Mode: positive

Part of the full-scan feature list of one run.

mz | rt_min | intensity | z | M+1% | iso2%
724.636 | 17.72 | 5.2e1 | - | - | -
609.426 | 17.72 | 4.9e1 | - | - | -
839.754 | 17.72 | 3.5e1 | - | - | -
776.686 | 17.72 | 3.2e1 | - | - | -
977.694 | 17.72 | 2.6e1 | - | - | -
527.492 | 17.72 | 2.2e1 | - | - | -
871.711 | 17.72 | 1.8e1 | - | - | -
659.562 | 17.72 | 5.8e1 | - | - | -
877.779 | 17.72 | 5.7e1 | - | - | -
736.668 | 17.72 | 5.6e1 | - | - | -
537.880 | 17.72 | 5.1e1 | - | - | -
534.469 | 17.72 | 4.1e1 | - | - | -
510.462 | 17.72 | 3.2e1 | - | - | -
541.527 | 17.72 | 2.7e1 | - | - | -
215.122 | 17.72 | 2.4e1 | - | - | -
242.919 | 17.72 | 2.4e1 | - | - | -
544.462 | 17.72 | 2.0e1 | - | - | -
761.693 | 17.72 | 1.6e1 | - | - | -
586.487 | 17.73 | 4.6e1 | - | - | -
560.478 | 17.73 | 4.1e1 | - | - | -
656.566 | 17.74 | 6.1e1 | - | - | -
741.825 | 17.74 | 6.0e1 | - | - | -
673.578 | 17.74 | 5.5e1 | - | - | -
601.494 | 17.74 | 4.8e1 | - | - | -
577.510 | 17.74 | 4.7e1 | - | - | -
703.623 | 17.74 | 3.8e1 | - | - | -
573.469 | 17.74 | 3.5e1 | - | - | -
597.458 | 17.74 | 2.1e1 | - | - | -
215.127 | 17.74 | 2.0e1 | - | - | -
818.669 | 17.74 | 1.7e1 | - | - | -
716.642 | 17.75 | 5.6e1 | - | - | -
574.491 | 17.75 | 5.1e1 | - | - | -
714.624 | 17.75 | 4.9e1 | - | - | -
697.590 | 17.75 | 4.3e1 | - | - | -
1142.637 | 17.75 | 3.5e1 | - | - | -
1346.590 | 17.75 | 2.9e1 | - | - | -
765.655 | 17.75 | 2.7e1 | - | - | -
739.648 | 17.75 | 2.5e1 | - | - | -
326.874 | 17.75 | 2.0e1 | - | - | -
533.438 | 17.75 | 2.0e1 | - | - | -
